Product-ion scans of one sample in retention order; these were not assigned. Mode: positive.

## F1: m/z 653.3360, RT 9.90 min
	369.1254/999
	447.1219/270
	597.2184/309

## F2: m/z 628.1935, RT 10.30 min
	223.0458/362
	244.2339/97
	326.2652/103
	355.0873/146
	371.2291/848
	415.2526/105
	444.3793/138
	445.1912/340
	467.4571/118
	508.2991/110
	510.3936/265
	542.7274/252
	543.5916/565
	545.3437/254
	546.3457/684
	547.1475/305
	567.7019/328
	568.4766/555
	569.6094/285
	570.5168/181
	571.3759/167
	592.4410/208
	593.3034/372
	597.1253/112
	598.1137/105
	609.5800/393
	610.4855/999
	611.5546/678

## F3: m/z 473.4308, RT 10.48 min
	163.1155/238
	173.0937/398
	175.2115/70
	181.1370/152
	191.1373/153
	193.1272/158
	198.2148/378
	209.1635/160
	226.2190/194
	227.1346/253
	228.1298/590
	244.1237/933
	245.1385/94
	271.2796/106
	286.2377/766
	314.2381/240
	315.3198/200
	340.3538/119
	359.2445/94
	362.2190/75
	386.2802/73
	388.0753/102
	388.9522/94
	415.2145/152
	417.2279/999
	418.3295/296
	455.3633/376
	456.3138/214

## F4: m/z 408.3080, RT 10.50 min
	146.0069/118
	156.1345/80
	221.1635/364
	222.2226/235
	249.1238/454
	250.1438/632
	266.1627/556
	276.0229/91
	291.1714/82
	293.1859/134
	320.2483/102
	321.2247/428
	322.7596/436
	326.9167/506
	334.2917/194
	338.2567/85
	347.1855/81
	348.3257/345
	349.0627/272
	362.3574/559
	363.2350/109
	364.2779/86
	373.3323/203
	376.3093/348
	380.3469/151
	390.3608/999
	391.3251/735
	399.7838/311

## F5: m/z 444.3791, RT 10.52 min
	117.0817/314
	185.1994/91
	215.2593/95
	257.0543/114
	280.1638/143
	302.3575/55
	307.3412/227
	312.2075/77
	346.4189/63
	349.1406/157
	356.2708/129
	357.2136/205
	359.0259/863
	360.1986/150
	362.0983/108
	363.0249/458
	367.2637/165
	369.3732/71
	384.2227/286
	385.2085/195
	386.4229/384
	387.2704/77
	388.0931/149
	397.8604/146
	404.9529/32
	413.2700/72
	426.4869/780
	427.4189/999

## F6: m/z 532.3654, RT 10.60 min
	265.2714/52
	300.2961/77
	322.3734/68
	346.2925/76
	369.3206/101
	371.3020/73
	388.3705/55
	390.2833/71
	415.4595/136
	416.9382/96
	433.2949/55
	445.4468/176
	446.9056/129
	448.4410/117
	450.2333/147
	451.1155/51
	456.4202/52
	472.3947/223
	473.3821/223
	474.4189/208
	475.3083/70
	486.6978/79
	490.4762/52
	495.3507/238
	496.4709/221
	513.4974/270
	514.5352/757
	515.4124/999

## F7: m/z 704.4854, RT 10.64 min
	184.0733/999

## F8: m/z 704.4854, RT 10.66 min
	184.0374/615
	364.4379/999
	619.4608/32
	645.4898/30
	646.5081/102
	686.6313/60
	687.5125/69

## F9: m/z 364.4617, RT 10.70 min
	155.2020/170
	159.0934/155
	162.1575/106
	164.9945/63
	185.0370/540
	201.1276/168
	207.1207/61
	209.1880/122
	226.2377/88
	243.2563/83
	245.1625/75
	249.1718/138
	277.2241/348
	278.9915/80
	290.3325/63
	304.3581/167
	306.3131/145
	307.2516/112
	308.2155/103
	319.6745/104
	320.3846/67
	322.0085/105
	328.3717/163
	336.2880/332
	346.3638/950
	347.3976/999
	355.2250/85
	355.9418/163

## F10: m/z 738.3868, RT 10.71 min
	229.0307/44
	548.2076/999
	656.3751/34
	678.5225/40
	679.5152/83
	680.4207/32
	719.7527/40
	720.6593/41

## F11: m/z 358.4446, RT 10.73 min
	135.1555/57
	138.0410/68
	189.1524/84
	205.1665/112
	226.1509/71
	253.0958/60
	255.2375/140
	260.7256/102
	266.3360/165
	271.1182/70
	278.1942/98
	281.1550/64
	286.0920/145
	288.2603/72
	297.2763/417
	298.3288/298
	299.1619/82
	300.0300/102
	315.1154/73
	320.2844/61
	322.3643/73
	325.2395/56
	328.3788/134
	330.2745/220
	340.2886/666
	341.2307/999
	344.2861/138
	355.3628/333

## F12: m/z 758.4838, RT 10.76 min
	115.0259/48
	164.9210/71
	184.0732/999
	213.0107/34
	255.1022/42
	276.2852/31
	291.1400/35
	304.0710/42
	359.0231/67
	378.2538/38
	382.3103/37
	415.0345/72
	415.1855/38
	443.1225/35
	449.4078/35
	476.2736/108
	477.2786/66
	532.2696/39
	564.1103/44
	575.4279/292
	587.7916/38
	699.4196/93
	699.9178/175
	715.0327/36

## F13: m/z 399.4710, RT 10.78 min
	101.0964/35
	143.0105/63
	199.0732/262
	213.0546/999
	214.0578/118
	296.2950/122
	299.1618/75
	301.1400/66
	311.2953/78
	381.3147/40

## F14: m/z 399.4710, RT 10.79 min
	199.0794/195
	213.1216/31
	255.2085/81
	299.1945/999
	300.2748/42
	301.2838/54
	311.3304/199
	353.2762/42
	376.4059/31
	381.3252/127
	382.3154/53

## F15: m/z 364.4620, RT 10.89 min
	123.1404/65
	181.2003/70
	187.1746/126
	204.0169/134
	222.2426/73
	247.1805/70
	248.3000/287
	258.2848/96
	259.0515/64
	262.2130/78
	267.1169/69
	272.3344/110
	278.9414/124
	280.1870/94
	283.1106/147
	290.3512/86
	303.1483/189
	305.1097/265
	306.2801/62
	307.1925/176
	308.2490/101
	309.2968/151
	329.0983/214
	332.3358/64
	336.3579/189
	346.3080/999
	347.2135/461
	356.1794/112

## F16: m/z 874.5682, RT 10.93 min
	567.3320/244
	568.1172/122
	569.1832/154
	589.3616/109
	655.8815/117
	662.4786/128
	691.5391/122
	702.6041/110
	706.8914/113
	710.1953/181
	730.9384/137
	731.8308/126
	757.0463/134
	780.4798/110
	789.3796/786
	790.2501/459
	792.2200/999
	793.2328/577
	799.3530/113
	814.1982/201
	815.3182/383
	816.4345/418
	817.3130/125
	818.5460/191
	829.7626/136
	840.7679/202
	856.6808/679
	857.6473/221

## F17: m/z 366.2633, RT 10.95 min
	88.0819/859
	113.0501/31
	155.0514/33
	222.1095/37
	224.1925/32
	233.1509/30
	250.0804/50
	279.0828/999
	281.9179/34
	289.3410/42
	303.1978/39
	306.2011/87
	307.2148/252
	308.2096/118
	310.2740/39
	325.2316/123
	330.2163/154
	338.3634/56
	348.1357/394
	349.2997/283

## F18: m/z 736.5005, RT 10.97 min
	329.2971/211
	393.4484/142
	430.2435/104
	562.5513/112
	569.3238/181
	593.1758/250
	595.4877/115
	616.5386/136
	617.5735/99
	649.4543/109
	651.4572/999
	652.2568/227
	654.3231/315
	660.9166/97
	664.5549/209
	667.5820/120
	676.2283/207
	676.8504/205
	677.5287/440
	678.5673/386
	679.4483/102
	700.8133/153
	704.6418/240
	715.8044/138
	718.5397/384
	719.5488/585
	720.1613/98
	727.5169/129

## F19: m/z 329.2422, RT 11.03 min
	117.1036/72
	119.1121/62
	131.8533/45
	143.0861/55
	175.1296/49
	177.1922/38
	183.0825/48
	189.1603/68
	197.2236/36
	206.1172/58
	213.0126/61
	214.0983/39
	239.0337/61
	242.2468/68
	246.9975/63
	251.0092/291
	252.9776/323
	255.2368/162
	269.2561/234
	271.2365/286
	273.1502/90
	283.3051/69
	285.1021/53
	286.9919/60
	293.2992/86
	310.3137/120
	311.2523/999
	312.2046/210

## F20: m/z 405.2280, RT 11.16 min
	123.1373/124
	165.1649/131
	179.2049/93
	191.9034/68
	195.2325/70
	223.0999/57
	249.3139/112
	249.9431/55
	251.2661/66
	253.2940/55
	275.1676/77
	285.2437/72
	294.2514/55
	307.1184/93
	320.0802/303
	321.0596/181
	323.0915/284
	337.3078/133
	345.0011/220
	345.8629/57
	347.0409/279
	349.1707/136
	363.2509/58
	365.1961/116
	369.2762/285
	377.2325/51
	387.3030/999
	388.3986/179

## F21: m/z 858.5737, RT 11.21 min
	184.0468/140
	308.2025/255
	364.1239/214
	369.3049/168
	428.9141/179
	556.3327/166
	575.6511/173
	712.7279/166
	723.1951/141
	739.9551/187
	743.3903/166
	746.1801/153
	770.6545/155
	773.4403/999
	774.2088/583
	775.8597/181
	776.5414/519
	777.3700/767
	784.9172/197
	798.1669/716
	799.1609/311
	800.6760/397
	801.3955/152
	802.3867/312
	803.4844/151
	814.8401/284
	840.1019/157
	840.7804/831

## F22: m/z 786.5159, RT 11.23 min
	486.2811/86
	500.2256/99
	502.3528/93
	546.3517/262
	568.4039/310
	625.5711/79
	645.4196/100
	658.5878/78
	671.4175/108
	701.2496/999
	702.3835/263
	704.4343/596
	705.4974/113
	708.4755/80
	710.2257/93
	723.8900/89
	724.5029/100
	726.1601/225
	727.3473/517
	728.4488/323
	729.4425/129
	730.4769/109
	741.9703/121
	746.5768/126
	750.3647/206
	759.9782/78
	768.5801/379
	769.6881/169

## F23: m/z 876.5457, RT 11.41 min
	525.0585/453
	598.1718/308
	644.3439/233
	645.5048/213
	682.7403/179
	736.4019/236
	742.1741/222
	751.4952/194
	756.5314/649
	757.1827/199
	789.3668/197
	791.1840/999
	791.9440/716
	794.3668/897
	795.2959/646
	798.1790/322
	802.6301/341
	816.1012/380
	816.8174/310
	817.5359/435
	818.4462/625
	832.1635/182
	833.1211/194
	842.2302/177
	844.6765/420
	857.7870/349
	858.5879/635
	859.6417/283

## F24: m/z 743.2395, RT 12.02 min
	114.0180/43
	127.8669/49
	128.9534/143
	137.9350/42
	144.9271/38
	151.8587/39
	164.9206/182
	184.0733/999
	191.9648/43
	416.5079/53
	474.0377/42
	560.5067/65
	660.3948/85
	661.4307/66

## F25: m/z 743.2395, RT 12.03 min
	184.0087/804
	185.1455/104
	311.2292/112
	463.2646/93
	503.3801/172
	506.3684/113
	597.4996/107
	600.1516/149
	605.4702/104
	623.6070/349
	645.5325/366
	651.4108/106
	656.3957/248
	658.2134/999
	659.0287/143
	660.6190/671
	661.6392/734
	683.3599/597
	684.3931/364
	685.4758/589
	687.0037/125
	697.4678/96
	699.0710/243
	700.2000/122
	707.6248/242
	724.8719/123
	725.6528/482
	726.8499/120

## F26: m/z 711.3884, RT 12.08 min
	454.3682/43
	625.4350/135
	626.4767/252
	628.8356/47
	653.3426/999
	693.5703/36

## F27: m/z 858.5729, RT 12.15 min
	470.3737/198
	507.3530/303
	510.2261/206
	561.1206/201
	571.3776/153
	607.8871/157
	621.3080/234
	625.4940/259
	640.5122/364
	691.2982/375
	702.4811/196
	718.5819/324
	724.5266/173
	733.3053/254
	772.4705/149
	773.6546/523
	776.4343/999
	777.4471/515
	780.6259/157
	795.7556/175
	798.5468/578
	799.7335/260
	800.5901/866
	802.8780/147
	814.8463/482
	822.5353/138
	840.7763/307
	841.7989/414

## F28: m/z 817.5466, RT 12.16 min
	219.1672/96
	575.3412/46
	576.2831/952
	631.1502/41
	632.3232/999
	687.7273/30
	688.4269/172

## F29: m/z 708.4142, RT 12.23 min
	223.0516/32
	271.2051/52
	279.1148/74
	335.1768/80
	433.1535/57
	453.1220/71
	509.1850/303
	565.2470/112
	621.3105/999

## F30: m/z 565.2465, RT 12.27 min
	104.1068/999
	105.1100/53
	125.0000/35
	159.0804/112
	175.0147/36
	184.0733/196
	193.0415/70
	213.1642/67
	215.1431/319
	223.0517/642
	241.0622/83
	243.1742/60
	271.2055/382
	279.1144/578
	297.1248/81
	335.1770/177
	377.0919/92
	397.0599/89
	453.1227/559
	509.1853/857
	565.2476/318

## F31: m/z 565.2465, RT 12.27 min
	215.1315/43
	241.2578/42
	271.1718/110
	279.0769/74
	335.1671/180
	453.2037/72
	509.1608/999

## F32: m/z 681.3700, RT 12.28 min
	463.4226/40
	510.7916/39
	538.3514/43
	561.3818/125
	566.4374/31
	596.4008/59
	598.5449/35
	599.5585/83
	607.4719/42
	618.4708/56
	620.6212/68
	621.4823/489
	622.2788/999
	623.3846/202
	624.5293/49
	639.5134/155
	663.5790/114

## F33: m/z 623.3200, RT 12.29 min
	147.1169/51
	148.1203/23
	189.1636/12
	190.1678/15
	223.0527/13
	239.0471/15
	244.9974/36
	246.0008/12
	295.1080/20
	296.1123/21
	321.0292/18
	322.0314/11
	377.0913/35
	378.0941/38
	433.1537/227
	434.1575/357
	435.1599/110
	510.1890/15
	566.2533/14
	567.2573/11
	623.3162/999

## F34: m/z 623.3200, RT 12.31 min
	215.1393/32
	241.1296/37
	242.1761/48
	243.1487/36
	271.1716/65
	272.1618/87
	273.1732/58
	279.0863/46
	280.0813/42
	335.1366/79
	336.1201/106
	337.1465/91
	377.0536/39
	378.0479/38
	433.1307/168
	434.1206/241
	435.1868/56
	454.1135/38
	509.1950/43
	510.2002/221
	511.1698/340
	566.2494/331
	567.2222/999

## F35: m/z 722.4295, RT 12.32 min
	184.0548/379
	367.0222/128
	494.3398/118
	525.4710/178
	545.5516/134
	555.4152/204
	602.6873/246
	607.1454/125
	617.4427/282
	619.5279/305
	621.4139/524
	623.1901/164
	637.4123/605
	639.7535/441
	640.5433/300
	641.1525/475
	660.2711/238
	662.5991/485
	664.4246/415
	665.1064/178
	676.3986/124
	686.7646/144
	687.7792/124
	690.4412/151
	692.3923/335
	703.5842/110
	704.5514/656
	705.4750/999

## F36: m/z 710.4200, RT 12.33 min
	621.3373/39
	622.4136/298
	623.3787/999
	625.4423/278
	628.5325/37

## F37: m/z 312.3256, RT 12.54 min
	101.0796/76
	107.0954/41
	109.0621/54
	110.1434/43
	115.1053/34
	180.2123/78
	197.1411/69
	216.1480/118
	226.9157/290
	228.0463/31
	230.1948/64
	235.2549/79
	239.1697/59
	250.0137/48
	250.8994/77
	252.2858/269
	266.1989/40
	267.2035/132
	270.2939/224
	276.3214/176
	277.2276/38
	294.2220/999
	295.2495/477
	302.7911/92

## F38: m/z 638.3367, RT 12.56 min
	183.9706/41
	204.1736/39
	244.1288/39
	283.1940/44
	308.2166/75
	520.3545/43
	523.1592/51
	526.3867/57
	537.0363/41
	553.0418/237
	554.1915/89
	555.8914/146
	556.9418/68
	563.3674/43
	577.5817/48
	578.4548/72
	579.7620/36
	581.1747/194
	582.2834/999
	585.5424/87
	594.1269/42
	595.0610/59
	609.3682/60
	611.8546/67
	620.1620/181
	621.5570/124
	628.8723/35
	629.8469/65

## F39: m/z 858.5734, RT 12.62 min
	184.1356/75
	407.2617/40
	439.4058/38
	471.5348/35
	505.2610/125
	610.4653/36
	628.5967/90
	637.0724/57
	718.3987/81
	720.5089/999
	741.4077/40
	742.5495/60
	756.2112/76
	757.9373/43
	763.5557/37
	773.2162/184
	774.2402/141
	776.5800/335
	777.3922/167
	798.3619/163
	800.5552/112
	801.2676/47
	814.3790/56
	822.5644/79
	827.5741/36
	828.9462/39
	840.6718/275
	841.7059/102

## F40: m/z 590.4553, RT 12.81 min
	184.0315/125
	239.0857/37
	357.3021/32
	390.4196/31
	412.2000/38
	446.2618/51
	461.4758/31
	488.3390/44
	492.5639/34
	498.4058/89
	503.6626/69
	505.0823/350
	506.0757/115
	507.9855/99
	509.0022/151
	513.4890/56
	527.3105/48
	529.9080/44
	530.6435/86
	531.3270/31
	532.3202/84
	534.3949/41
	554.4111/66
	570.4642/32
	572.3453/567
	573.3795/999

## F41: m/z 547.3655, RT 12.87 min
	237.2602/75
	265.2634/56
	289.2983/68
	296.3561/57
	301.3239/56
	305.2735/59
	371.2615/65
	377.2974/127
	431.3884/121
	460.5341/87
	461.9808/142
	463.1255/184
	465.1477/260
	466.2108/54
	473.3739/54
	487.4255/395
	488.3837/87
	489.2619/164
	489.8676/60
	491.3352/55
	501.3666/140
	504.3663/126
	511.8723/57
	515.3765/58
	528.5573/131
	529.5483/999
	530.6619/442
	536.3817/62

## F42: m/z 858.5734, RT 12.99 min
	110.8933/90
	119.0062/101
	128.8905/108
	128.9531/262
	136.8904/99
	156.1502/88
	184.0731/999
	185.1851/98
	199.9746/89
	411.9812/102
	459.2449/213
	470.7353/87
	513.6526/107
	612.5576/111
	643.3812/136
	694.8145/86
	711.8912/110
	753.0338/87

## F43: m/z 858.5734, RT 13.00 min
	464.0210/116
	506.2658/227
	518.3995/991
	568.3793/127
	598.6768/150
	674.4914/157
	678.5121/356
	691.6139/166
	693.7555/183
	714.6337/144
	720.7180/184
	728.6141/229
	733.5246/190
	738.7100/115
	756.8509/167
	772.7942/126
	773.4806/718
	774.2514/378
	776.5310/299
	777.3633/412
	797.0371/207
	798.5217/999
	799.5605/200
	801.1093/140
	815.1771/128
	817.3972/130
	840.3432/779
	841.6061/190

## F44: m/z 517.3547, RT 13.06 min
	129.0847/31
	249.2664/43
	267.2075/30
	325.1111/39
	389.7535/39
	391.4164/34
	417.4717/44
	419.4130/102
	429.4099/73
	430.4419/72
	432.5182/94
	433.1358/108
	435.1521/119
	436.2003/30
	443.3286/41
	447.4245/43
	457.2901/91
	458.1282/70
	459.3092/126
	467.4925/106
	472.8463/53
	481.4342/70
	482.3728/35
	485.5059/35
	489.4989/84
	499.3770/999
	500.2415/57
	508.8866/33

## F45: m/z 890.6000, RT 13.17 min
	252.1160/104
	425.2864/145
	635.2827/128
	714.7707/112
	727.0592/180
	746.5184/146
	771.0493/96
	775.5743/140
	786.3299/124
	789.6069/101
	793.7527/106
	805.3078/742
	806.3208/425
	808.4599/999
	809.2595/100
	813.0271/96
	827.1743/128
	829.5455/109
	830.5178/404
	831.5346/335
	832.3970/489
	833.3950/399
	846.5673/190
	847.6862/190
	853.3878/244
	854.8156/185
	860.5028/237
	872.5093/878

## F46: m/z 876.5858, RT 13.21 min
	440.1677/188
	527.3400/205
	577.4503/625
	605.3324/265
	616.6097/692
	704.4177/203
	709.3253/211
	712.5772/260
	722.6008/236
	733.5648/321
	734.8973/231
	738.6845/610
	759.5122/187
	790.6949/693
	791.5821/971
	792.5543/528
	794.5179/884
	795.4767/434
	814.3981/292
	815.2105/260
	816.3057/330
	817.4038/627
	818.2748/366
	819.2076/284
	832.5146/225
	840.7521/516
	858.6107/999
	859.7159/619

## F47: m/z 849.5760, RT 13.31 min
	308.0253/414
	364.1848/636
	470.1866/379
	525.8522/424
	540.3906/186
	576.3104/211
	582.2593/913
	589.8706/164
	625.8664/238
	665.4888/215
	720.4238/175
	742.8204/169
	744.3029/237
	764.6514/999
	765.3377/224
	767.2148/659
	768.4400/175
	772.6165/221
	787.7211/190
	789.3394/323
	790.2965/463
	791.6010/574
	800.3629/222
	805.6821/225
	813.5573/330
	814.4856/354
	818.8650/329
	831.5796/669

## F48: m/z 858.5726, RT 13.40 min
	199.1852/131
	439.1671/206
	518.5273/348
	521.3469/159
	601.8288/135
	619.4856/189
	628.5312/132
	702.6741/130
	704.6235/216
	705.9410/175
	729.5016/211
	733.5991/150
	770.5621/130
	773.4702/999
	774.4615/167
	776.8692/563
	777.6205/221
	798.2751/436
	799.5854/440
	800.5740/447
	801.4715/361
	814.9607/135
	815.9867/169
	822.7207/160
	834.5984/122
	836.9238/141
	840.3748/603
	841.5297/150

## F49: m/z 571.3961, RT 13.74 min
	202.9544/169
	283.2648/150
	313.2783/156
	369.2827/232
	371.2359/206
	413.3781/187
	421.8031/226
	447.4178/126
	451.3266/244
	469.4174/119
	484.4072/186
	486.0688/194
	487.0932/231
	489.2435/423
	507.2281/278
	510.3344/123
	511.2546/420
	512.5447/117
	513.2427/565
	527.1143/164
	535.5333/220
	536.3651/126
	539.3300/222
	553.4213/999
	554.4663/836
	556.3279/171
	562.5640/157
	563.3771/303

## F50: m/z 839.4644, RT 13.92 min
	286.9265/999
	569.1491/57
	720.5933/87
	821.5727/43

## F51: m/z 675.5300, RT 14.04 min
	184.0733/999
	185.0769/292
	186.0777/134

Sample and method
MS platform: LTQ Velos ETD
Sample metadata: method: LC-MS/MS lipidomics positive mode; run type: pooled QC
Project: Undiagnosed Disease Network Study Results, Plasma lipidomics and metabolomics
